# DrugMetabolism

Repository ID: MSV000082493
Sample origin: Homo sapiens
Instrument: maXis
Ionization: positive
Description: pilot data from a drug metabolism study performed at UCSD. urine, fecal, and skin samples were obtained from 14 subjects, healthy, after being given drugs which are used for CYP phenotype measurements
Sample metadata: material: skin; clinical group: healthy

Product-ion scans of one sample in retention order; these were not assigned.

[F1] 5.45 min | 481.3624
81.021 <2>
95.043 <2>
151.107 <2>
169.048 <2>
195.059 <2>
209.144 <2>
211.129 <2>
238.076 <2>
263.163 <2>
329.258 <2>
367.116 <2>
384.278 <2>
398.308 <2>
408.974 <2>
441.329 <2>
442.373 <3>
447.299 <2>
450.324 <2>
463.326 <3>
478.338 <3>
479.345 <11>
481.368 <100>

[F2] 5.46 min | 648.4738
337.104 <100>
338.108 <10>
343.214 <3>
527.390 <9>
528.393 <3>
645.395 <7>
645.430 <7>
645.483 <5>
646.428 <3>
648.472 <96>

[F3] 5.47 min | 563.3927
81.026 <8>
124.045 <11>
165.090 <20>
207.100 <12>
207.134 <100>
221.119 <12>
235.146 <8>
237.112 <9>
249.143 <12>
252.216 <8>
261.157 <7>
267.151 <38>
268.160 <8>
298.137 <14>
319.216 <8>
388.784 <7>
395.236 <10>
409.246 <9>
560.420 <67>
561.378 <26>
561.418 <51>
563.388 <31>

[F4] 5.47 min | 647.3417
239.089 <2>
250.185 <2>
253.190 <1>
305.157 <1>
311.266 <1>
333.198 <1>
337.103 <37>
338.108 <3>
377.919 <2>
391.299 <2>
429.388 <1>
509.319 <1>
523.344 <1>
527.390 <3>
567.436 <1>
591.309 <1>
643.475 <1>
644.345 <1>
644.473 <2>
645.350 <1>
645.459 <6>
647.341 <100>

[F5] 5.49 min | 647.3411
171.108 <1>
191.175 <1>
231.135 <1>
249.170 <1>
291.166 <1>
303.121 <2>
309.288 <2>
328.232 <1>
329.142 <1>
337.105 <22>
337.146 <1>
338.113 <2>
345.250 <1>
425.219 <1>
459.347 <1>
504.276 <1>
643.457 <1>
644.472 <3>
644.596 <2>
645.432 <6>
645.592 <2>
647.340 <100>

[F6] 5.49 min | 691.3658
89.053 <1>
153.086 <1>
175.139 <1>
261.121 <1>
309.281 <1>
333.181 <1>
337.106 <1>
349.186 <1>
402.320 <1>
415.251 <2>
420.333 <1>
471.298 <1>
571.415 <4>
572.420 <3>
634.147 <1>
678.566 <1>
687.455 <2>
687.499 <2>
688.486 <6>
689.424 <3>
689.493 <6>
691.367 <100>

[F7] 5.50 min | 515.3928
145.096 <1>
172.036 <1>
174.102 <1>
215.155 <1>
217.119 <2>
303.192 <1>
347.222 <1>
355.226 <2>
371.250 <3>
399.286 <2>
400.284 <2>
455.313 <2>
457.331 <3>
471.191 <2>
477.330 <4>
495.361 <1>
512.226 <1>
512.398 <3>
513.193 <1>
513.245 <1>
513.354 <12>
515.392 <100>

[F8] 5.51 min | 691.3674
137.052 <1>
143.105 <1>
185.122 <1>
195.117 <1>
209.092 <1>
262.148 <1>
337.110 <2>
354.288 <1>
377.186 <2>
394.223 <1>
417.220 <1>
571.419 <3>
572.432 <2>
611.417 <1>
645.022 <1>
687.355 <1>
687.484 <3>
688.477 <5>
688.507 <5>
689.409 <2>
689.496 <7>
691.368 <100>

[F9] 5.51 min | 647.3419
89.055 <2>
119.102 <1>
205.089 <2>
221.150 <1>
289.182 <1>
303.195 <1>
311.215 <1>
337.104 <36>
338.101 <3>
339.216 <3>
347.181 <2>
351.248 <1>
391.301 <2>
527.392 <6>
528.398 <2>
567.447 <2>
568.450 <2>
643.479 <2>
644.419 <2>
644.467 <5>
645.450 <6>
647.340 <100>

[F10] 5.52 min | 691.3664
133.077 <1>
176.133 <1>
231.075 <2>
319.121 <1>
332.824 <1>
337.144 <1>
338.106 <2>
363.179 <2>
365.130 <4>
374.101 <1>
483.407 <1>
571.433 <3>
591.451 <2>
611.468 <1>
629.442 <1>
687.495 <1>
687.893 <1>
688.464 <4>
689.336 <1>
689.388 <1>
689.501 <8>
691.367 <100>

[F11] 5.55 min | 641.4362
197.075 <4>
215.142 <4>
277.224 <3>
287.157 <3>
296.126 <3>
302.717 <3>
335.209 <4>
338.113 <4>
375.084 <3>
411.691 <3>
459.284 <3>
467.833 <3>
480.361 <3>
509.334 <3>
533.979 <3>
634.146 <3>
639.349 <3>
639.435 <6>
639.460 <5>
639.513 <3>
639.611 <4>
641.434 <100>

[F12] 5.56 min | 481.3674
101.067 <2>
109.098 <2>
121.096 <2>
133.089 <2>
145.086 <2>
155.068 <3>
156.176 <2>
165.086 <3>
191.177 <2>
213.149 <2>
215.136 <2>
254.077 <2>
279.236 <2>
313.240 <1>
387.238 <2>
432.351 <2>
475.944 <2>
478.311 <2>
478.452 <2>
479.343 <2>
479.371 <2>
481.366 <100>

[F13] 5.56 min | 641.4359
185.129 <4>
209.103 <3>
215.139 <5>
277.108 <4>
283.267 <6>
302.705 <3>
305.082 <4>
331.177 <4>
337.108 <6>
338.129 <6>
408.321 <3>
466.297 <4>
468.381 <6>
613.804 <4>
637.893 <4>
638.436 <4>
638.499 <4>
638.956 <5>
639.371 <10>
639.462 <8>
639.882 <9>
641.435 <100>

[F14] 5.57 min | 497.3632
183.199 <5>
195.107 <5>
289.142 <4>
295.231 <6>
296.241 <4>
311.277 <4>
337.116 <5>
343.312 <6>
381.278 <89>
382.279 <10>
395.285 <6>
399.290 <5>
413.306 <9>
423.288 <16>
438.318 <6>
439.314 <21>
494.330 <5>
494.395 <5>
494.566 <39>
495.364 <29>
495.577 <16>
497.359 <100>

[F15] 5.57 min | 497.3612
137.100 <3>
143.107 <3>
187.071 <3>
195.098 <3>
217.146 <4>
292.129 <3>
373.268 <3>
381.276 <59>
382.276 <13>
383.279 <4>
395.296 <5>
423.284 <10>
438.321 <4>
439.319 <20>
440.319 <5>
459.348 <4>
471.180 <4>
481.385 <3>
494.565 <15>
495.361 <22>
495.584 <8>
497.360 <100>

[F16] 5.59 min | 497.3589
89.059 <5>
138.142 <6>
229.136 <5>
248.238 <5>
327.175 <5>
381.277 <85>
382.276 <12>
383.286 <5>
423.288 <10>
424.291 <7>
439.292 <7>
439.317 <10>
440.322 <11>
441.232 <5>
477.294 <5>
479.345 <5>
494.350 <5>
494.566 <40>
495.283 <6>
495.353 <23>
495.569 <19>
497.357 <100>

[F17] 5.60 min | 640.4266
167.142 <6>
175.107 <7>
217.103 <11>
219.099 <7>
271.122 <8>
297.076 <6>
297.275 <6>
315.226 <6>
337.100 <15>
408.312 <6>
413.372 <6>
425.263 <10>
562.478 <7>
579.358 <7>
601.353 <8>
637.355 <11>
637.443 <14>
637.479 <12>
637.890 <7>
638.397 <13>
638.507 <12>
640.428 <100>

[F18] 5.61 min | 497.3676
113.129 <15>
118.986 <14>
143.071 <13>
164.981 <13>
193.161 <14>
202.160 <12>
259.095 <14>
266.259 <14>
293.138 <13>
301.183 <16>
327.066 <13>
381.281 <65>
382.274 <28>
439.323 <24>
440.328 <42>
455.348 <17>
458.383 <16>
477.350 <23>
494.315 <18>
494.566 <100>
495.354 <67>
495.569 <58>

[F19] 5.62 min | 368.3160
128.145 <5>
135.109 <5>
137.131 <4>
139.986 <9>
141.981 <5>
147.029 <4>
153.086 <4>
171.977 <21>
177.988 <6>
185.127 <4>
185.166 <5>
251.100 <5>
255.220 <5>
280.262 <16>
309.281 <6>
324.325 <20>
325.331 <8>
326.301 <12>
351.313 <4>
365.130 <6>
366.141 <89>
368.315 <100>

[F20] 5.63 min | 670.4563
87.074 <7>
227.053 <8>
233.139 <8>
351.145 <7>
358.999 <8>
365.146 <9>
407.204 <9>
423.382 <7>
425.349 <7>
470.366 <7>
503.348 <8>
508.423 <8>
666.804 <7>
667.459 <38>
667.801 <7>
667.956 <7>
668.121 <14>
668.424 <9>
668.467 <7>
668.513 <13>
668.586 <8>
670.457 <100>

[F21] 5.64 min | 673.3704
101.092 <4>
113.066 <4>
117.089 <8>
125.092 <6>
234.117 <5>
337.098 <4>
365.141 <15>
375.246 <4>
409.283 <4>
434.134 <4>
439.353 <4>
448.304 <5>
448.860 <4>
464.260 <5>
641.439 <4>
670.096 <4>
670.331 <6>
670.455 <100>
670.889 <5>
670.962 <71>
671.465 <59>
673.368 <43>

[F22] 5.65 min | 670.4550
108.083 <5>
197.008 <2>
211.057 <2>
273.186 <4>
302.206 <2>
325.200 <3>
329.154 <3>
407.212 <3>
459.332 <4>
527.345 <2>
644.582 <3>
659.493 <2>
667.459 <15>
667.512 <7>
667.651 <3>
667.792 <17>
667.972 <5>
668.130 <10>
668.387 <3>
668.450 <9>
668.558 <5>
670.455 <100>

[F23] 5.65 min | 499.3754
99.041 <1>
144.931 <1>
161.127 <1>
165.129 <1>
189.946 <1>
220.974 <1>
233.116 <1>
240.165 <1>
244.146 <1>
253.231 <2>
343.203 <2>
346.243 <1>
371.264 <1>
381.278 <5>
439.319 <2>
455.339 <1>
478.330 <1>
496.335 <3>
497.281 <4>
497.363 <11>
497.508 <1>
499.376 <100>

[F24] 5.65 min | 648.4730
99.077 <6>
108.082 <6>
117.086 <11>
137.103 <12>
157.117 <5>
166.127 <5>
175.128 <7>
176.131 <3>
233.174 <9>
291.207 <3>
337.105 <100>
338.108 <8>
645.427 <5>
645.476 <3>

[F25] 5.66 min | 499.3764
137.008 <1>
150.134 <1>
151.096 <1>
254.102 <1>
270.030 <1>
311.108 <1>
311.189 <2>
343.064 <1>
360.189 <1>
381.275 <5>
382.281 <1>
382.335 <1>
415.360 <1>
423.289 <3>
439.324 <6>
440.124 <1>
441.334 <1>
442.232 <1>
496.351 <3>
497.273 <2>
497.359 <22>
499.377 <100>

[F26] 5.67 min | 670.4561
195.117 <2>
265.012 <2>
274.181 <3>
291.219 <3>
353.157 <3>
399.145 <2>
666.778 <2>
667.076 <3>
667.373 <2>
667.472 <6>
667.510 <5>
667.591 <2>
667.648 <5>
667.794 <7>
667.853 <2>
668.123 <6>
668.375 <3>
668.432 <6>
668.514 <4>
668.622 <4>
668.780 <6>
670.454 <100>

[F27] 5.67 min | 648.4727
99.081 <4>
108.082 <12>
117.086 <17>
137.101 <22>
157.117 <3>
166.126 <7>
175.129 <12>
195.146 <5>
204.153 <13>
232.145 <4>
233.174 <21>
262.194 <7>
291.220 <7>
335.180 <4>
337.104 <100>
338.108 <15>
349.253 <5>
426.348 <4>
542.399 <3>
645.478 <7>
648.474 <4>

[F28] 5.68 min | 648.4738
87.040 <7>
101.089 <3>
108.082 <15>
115.074 <5>
117.086 <24>
137.105 <12>
166.124 <3>
175.131 <9>
204.149 <7>
233.175 <8>
253.188 <3>
337.105 <100>
338.104 <8>
541.411 <3>
645.432 <6>
645.494 <4>
646.520 <3>

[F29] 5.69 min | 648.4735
87.038 <3>
99.074 <4>
108.082 <15>
115.072 <9>
117.088 <20>
137.102 <16>
145.119 <7>
157.119 <3>
175.131 <22>
195.146 <4>
204.154 <6>
233.174 <10>
262.196 <5>
337.104 <100>
338.105 <8>
483.360 <4>
645.422 <3>
646.350 <3>

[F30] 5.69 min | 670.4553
146.113 <2>
156.109 <3>
158.121 <2>
169.122 <3>
173.073 <3>
213.136 <2>
215.142 <2>
311.283 <3>
355.273 <2>
368.821 <3>
489.212 <3>
503.294 <2>
661.638 <2>
667.393 <5>
667.448 <16>
667.498 <8>
667.519 <7>
667.787 <13>
668.125 <12>
668.452 <7>
668.810 <5>
670.453 <100>

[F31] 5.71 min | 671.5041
131.066 <3>
265.149 <3>
284.311 <3>
363.170 <4>
430.089 <5>
447.298 <5>
479.417 <3>
496.314 <4>
507.919 <3>
508.930 <4>
667.780 <15>
668.117 <6>
668.460 <10>
668.510 <9>
668.657 <3>
668.722 <4>
668.793 <4>
669.264 <6>
669.449 <69>
669.618 <3>
669.946 <54>
671.507 <100>

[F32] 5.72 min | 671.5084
123.076 <4>
145.044 <4>
201.125 <4>
233.177 <7>
283.270 <5>
292.871 <4>
366.141 <5>
397.209 <4>
467.814 <4>
584.761 <4>
632.378 <6>
667.786 <25>
668.117 <30>
668.467 <13>
668.534 <9>
669.118 <5>
669.371 <8>
669.452 <100>
669.611 <4>
669.856 <6>
669.945 <55>
671.507 <35>

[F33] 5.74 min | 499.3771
105.029 <2>
163.108 <2>
167.106 <1>
209.073 <2>
255.037 <2>
331.165 <1>
337.107 <2>
345.235 <1>
351.210 <1>
363.130 <1>
379.303 <1>
459.323 <30>
460.330 <10>
461.351 <1>
462.983 <2>
477.313 <2>
495.820 <1>
496.569 <4>
497.265 <3>
497.361 <14>
497.412 <2>
499.376 <100>

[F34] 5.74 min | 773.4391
151.108 <4>
273.102 <5>
329.161 <4>
337.104 <38>
338.109 <11>
375.086 <4>
435.280 <5>
455.361 <4>
456.276 <4>
459.267 <5>
459.322 <100>
460.324 <35>
461.329 <6>
466.332 <5>
473.345 <4>
511.324 <4>
573.417 <4>
669.444 <4>
769.494 <4>
769.671 <7>
770.684 <13>
771.531 <4>

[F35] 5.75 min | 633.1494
99.076 <5>
108.080 <3>
117.086 <4>
147.117 <3>
153.088 <3>
175.136 <6>
216.984 <3>
223.068 <8>
225.055 <3>
277.154 <3>
283.182 <3>
357.051 <3>
357.083 <4>
371.103 <8>
372.094 <3>
380.252 <3>
501.768 <3>
629.457 <6>
630.417 <3>
630.462 <6>
631.445 <5>
633.149 <100>

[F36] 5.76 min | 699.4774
117.087 <6>
133.076 <3>
151.150 <4>
157.098 <5>
171.076 <4>
223.168 <4>
243.160 <4>
244.160 <4>
337.105 <5>
366.186 <4>
385.177 <4>
415.240 <10>
449.309 <4>
612.394 <4>
656.362 <4>
678.574 <4>
696.082 <4>
696.429 <7>
697.362 <4>
697.414 <4>
697.503 <11>
699.480 <100>

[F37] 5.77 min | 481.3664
88.010 <4>
177.107 <3>
177.129 <4>
180.071 <4>
206.195 <4>
283.181 <4>
298.248 <5>
395.221 <5>
421.307 <10>
422.261 <3>
433.225 <4>
439.363 <5>
441.388 <4>
442.332 <4>
450.807 <4>
460.384 <4>
463.377 <3>
478.333 <5>
479.261 <5>
479.351 <61>
479.769 <5>
481.365 <100>

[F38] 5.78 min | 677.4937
83.076 <4>
101.091 <7>
108.082 <5>
115.072 <4>
117.086 <15>
137.108 <10>
166.128 <14>
175.131 <29>
195.151 <4>
204.148 <4>
233.177 <18>
249.147 <5>
291.220 <5>
309.236 <4>
337.106 <39>
338.111 <9>
365.138 <100>
366.140 <16>
367.274 <6>
425.308 <4>
674.461 <4>
675.452 <10>

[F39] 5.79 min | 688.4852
81.027 <23>
99.077 <32>
101.092 <27>
117.088 <62>
157.102 <31>
175.131 <54>
185.113 <25>
186.123 <100>
215.142 <56>
233.171 <40>
244.164 <28>
273.189 <38>
331.225 <30>
389.252 <39>
447.290 <46>
505.333 <30>
563.372 <31>
621.423 <22>
679.462 <30>
685.436 <38>
685.500 <34>
686.436 <37>

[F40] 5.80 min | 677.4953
87.039 <4>
99.075 <12>
100.076 <4>
108.082 <5>
115.070 <10>
117.084 <8>
137.101 <6>
157.121 <8>
166.125 <15>
175.131 <28>
204.154 <15>
233.177 <13>
251.180 <5>
291.216 <5>
309.220 <4>
337.104 <66>
338.113 <7>
365.137 <100>
366.138 <19>
367.267 <5>
541.390 <5>
674.435 <3>

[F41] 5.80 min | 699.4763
215.142 <4>
233.171 <2>
244.167 <1>
299.060 <1>
337.102 <7>
377.158 <1>
391.263 <1>
420.333 <1>
422.082 <1>
446.316 <1>
483.383 <1>
502.307 <1>
557.413 <2>
559.394 <1>
563.361 <2>
621.415 <3>
680.498 <1>
697.006 <2>
697.449 <2>
697.489 <3>
697.572 <2>
699.479 <100>

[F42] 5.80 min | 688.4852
81.025 <24>
99.074 <45>
115.071 <22>
117.085 <59>
157.099 <47>
157.119 <30>
175.130 <46>
186.123 <100>
214.141 <28>
215.143 <99>
233.171 <23>
244.165 <53>
273.185 <50>
302.210 <45>
331.234 <27>
360.252 <26>
389.250 <23>
447.294 <60>
563.375 <26>
622.426 <22>
685.455 <28>
686.449 <42>

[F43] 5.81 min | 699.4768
175.130 <3>
237.162 <2>
267.273 <2>
279.147 <2>
331.230 <2>
337.100 <5>
338.110 <2>
383.217 <2>
384.217 <2>
389.259 <2>
423.269 <2>
447.291 <2>
504.487 <2>
588.231 <2>
681.113 <2>
695.987 <2>
696.413 <2>
696.981 <2>
697.408 <3>
697.464 <4>
697.550 <4>
699.477 <100>

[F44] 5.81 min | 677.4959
99.074 <9>
101.093 <4>
108.081 <10>
117.087 <24>
137.105 <23>
157.127 <3>
166.125 <28>
175.107 <4>
175.131 <34>
176.133 <5>
204.153 <17>
233.172 <15>
234.170 <3>
291.220 <8>
307.220 <3>
337.105 <47>
338.106 <9>
365.137 <100>
366.134 <12>
368.277 <4>
425.311 <4>
675.448 <6>

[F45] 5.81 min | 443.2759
89.054 <4>
151.092 <13>
191.180 <3>
209.161 <3>
217.179 <4>
219.208 <4>
275.246 <3>
361.327 <9>
389.159 <5>
401.241 <3>
423.361 <9>
441.241 <4>
441.370 <100>
443.281 <56>

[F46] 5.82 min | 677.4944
87.039 <5>
99.075 <3>
108.083 <12>
115.071 <14>
117.087 <21>
137.103 <15>
157.120 <3>
166.124 <11>
175.131 <27>
204.153 <16>
233.171 <15>
262.202 <4>
291.228 <6>
337.104 <40>
338.113 <7>
365.136 <100>
366.140 <21>
367.274 <4>
425.308 <4>
483.363 <5>
675.451 <4>
675.480 <6>

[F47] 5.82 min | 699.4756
115.075 <3>
117.088 <3>
125.094 <2>
175.128 <4>
215.145 <4>
295.157 <2>
333.198 <2>
337.106 <6>
337.140 <2>
353.278 <2>
380.934 <2>
469.153 <2>
525.430 <2>
533.471 <2>
621.428 <2>
622.424 <2>
679.489 <3>
691.385 <3>
697.465 <5>
697.557 <3>
697.604 <2>
699.476 <100>

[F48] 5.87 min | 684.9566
115.070 <10>
121.099 <9>
173.112 <8>
185.108 <14>
214.135 <11>
233.167 <11>
247.032 <9>
256.134 <8>
263.234 <8>
358.339 <8>
365.132 <13>
366.137 <23>
367.144 <15>
387.242 <9>
393.223 <9>
427.169 <9>
445.274 <9>
681.442 <20>
682.490 <17>
682.613 <9>
683.452 <25>
684.957 <100>

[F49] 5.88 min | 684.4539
85.092 <11>
185.114 <11>
186.114 <13>
195.143 <9>
315.043 <10>
337.097 <12>
338.118 <15>
361.203 <9>
365.134 <32>
366.143 <28>
368.087 <9>
392.345 <15>
429.087 <19>
526.981 <10>
638.154 <9>
667.489 <13>
681.437 <36>
681.493 <17>
681.561 <12>
682.516 <10>
682.611 <15>
684.452 <100>

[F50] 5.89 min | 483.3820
81.062 <2>
123.072 <2>
125.134 <2>
137.057 <5>
161.059 <3>
173.084 <2>
179.020 <3>
223.096 <2>
251.116 <2>
259.228 <3>
302.206 <3>
405.346 <3>
424.326 <2>
438.331 <3>
441.313 <2>
441.361 <2>
446.385 <3>
449.403 <2>
453.327 <3>
481.326 <9>
481.372 <14>
483.380 <100>

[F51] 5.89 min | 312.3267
99.039 <3>
102.085 <3>
107.087 <4>
113.094 <3>
117.951 <4>
141.985 <3>
142.990 <8>
149.057 <26>
151.146 <4>
152.101 <5>
159.102 <3>
168.177 <3>
201.183 <3>
205.192 <5>
217.164 <7>
231.087 <4>
236.165 <4>
237.110 <4>
248.150 <4>
291.071 <4>
293.201 <3>
312.327 <100>

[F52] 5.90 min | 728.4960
337.104 <100>
338.109 <17>
339.112 <4>
725.548 <5>
728.494 <29>

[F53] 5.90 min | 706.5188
108.082 <25>
115.071 <26>
117.088 <21>
137.106 <16>
157.125 <14>
175.130 <37>
204.153 <12>
205.150 <8>
224.167 <9>
233.176 <19>
262.197 <10>
291.216 <14>
302.718 <8>
315.295 <9>
337.104 <90>
349.254 <9>
365.136 <100>
366.136 <16>
702.944 <30>
703.464 <10>
703.538 <13>
704.468 <9>

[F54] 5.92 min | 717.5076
81.026 <22>
115.070 <16>
117.096 <23>
157.117 <38>
175.130 <22>
186.122 <100>
215.152 <21>
233.173 <21>
244.163 <34>
273.187 <60>
302.207 <16>
389.258 <23>
447.297 <34>
503.313 <17>
505.344 <25>
621.429 <22>
622.418 <16>
667.446 <15>
679.477 <18>
714.458 <16>
715.505 <21>
715.552 <16>

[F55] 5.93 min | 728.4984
87.035 <2>
117.087 <2>
157.125 <2>
166.126 <2>
203.179 <2>
206.138 <3>
233.175 <3>
253.856 <2>
337.102 <9>
337.159 <2>
338.112 <5>
588.502 <2>
628.811 <2>
679.466 <2>
724.971 <2>
725.430 <2>
725.473 <3>
725.515 <6>
725.956 <2>
726.037 <2>
726.528 <3>
728.498 <100>

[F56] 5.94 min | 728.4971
87.043 <2>
146.099 <2>
157.122 <2>
166.125 <2>
175.132 <3>
195.145 <2>
207.147 <2>
215.146 <2>
302.208 <2>
337.100 <6>
338.108 <3>
415.353 <3>
505.335 <2>
724.963 <2>
725.404 <2>
725.467 <2>
725.513 <2>
725.548 <2>
725.809 <2>
726.012 <3>
726.522 <3>
728.500 <100>

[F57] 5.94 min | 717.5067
117.088 <83>
157.100 <31>
157.122 <20>
175.131 <100>
185.111 <28>
186.120 <72>
214.139 <42>
215.142 <77>
233.175 <33>
235.157 <24>
244.163 <64>
273.183 <51>
302.207 <31>
331.208 <22>
389.253 <82>
447.301 <61>
505.341 <26>
561.356 <29>
563.375 <32>
619.393 <24>
621.420 <54>
679.465 <29>

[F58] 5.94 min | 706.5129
87.038 <29>
99.075 <26>
101.094 <11>
108.083 <34>
115.072 <13>
117.087 <66>
137.103 <49>
166.123 <10>
175.132 <51>
176.119 <9>
195.145 <12>
204.153 <31>
233.174 <38>
234.176 <12>
262.198 <18>
291.218 <19>
337.110 <10>
365.137 <100>
366.143 <29>
702.960 <12>
703.491 <17>
704.455 <10>

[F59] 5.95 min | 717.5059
81.026 <24>
99.075 <22>
115.072 <58>
117.088 <81>
157.101 <42>
175.132 <50>
185.117 <56>
186.122 <100>
214.134 <27>
215.145 <67>
233.175 <31>
244.164 <61>
273.187 <81>
302.210 <85>
331.235 <39>
360.245 <24>
389.257 <37>
445.277 <26>
447.287 <34>
505.337 <32>
563.380 <43>
679.457 <24>

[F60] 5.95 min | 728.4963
101.087 <4>
115.072 <3>
117.087 <2>
137.106 <3>
157.122 <3>
166.130 <3>
175.131 <2>
235.160 <2>
337.105 <4>
392.274 <2>
423.356 <2>
493.009 <2>
621.422 <2>
685.620 <2>
724.458 <2>
724.969 <2>
725.465 <2>
725.525 <2>
726.041 <2>
726.497 <4>
726.986 <3>
728.495 <100>

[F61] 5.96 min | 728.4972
87.037 <3>
101.088 <3>
117.088 <2>
137.101 <3>
166.124 <4>
175.131 <6>
186.123 <3>
206.144 <4>
215.150 <5>
231.141 <2>
279.202 <2>
337.105 <6>
366.776 <2>
394.231 <2>
505.350 <3>
621.417 <2>
724.967 <3>
725.493 <3>
725.834 <2>
726.503 <4>
726.975 <3>
728.496 <100>

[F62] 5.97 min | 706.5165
101.091 <11>
108.080 <33>
115.072 <15>
117.087 <41>
137.104 <22>
159.134 <14>
166.126 <25>
175.131 <35>
195.146 <19>
204.150 <39>
224.169 <12>
233.172 <41>
234.178 <15>
262.193 <19>
291.220 <13>
349.260 <15>
365.138 <100>
425.324 <12>
599.439 <10>
702.964 <10>
703.482 <11>
704.464 <10>

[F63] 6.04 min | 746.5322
157.102 <50>
175.132 <63>
186.122 <88>
195.147 <33>
215.144 <47>
233.177 <39>
244.162 <53>
273.187 <50>
291.217 <27>
302.208 <25>
331.227 <32>
389.251 <47>
418.286 <25>
447.297 <56>
563.379 <31>
621.417 <40>
679.430 <32>
737.502 <28>
744.492 <34>
744.524 <30>
744.570 <60>
744.844 <100>
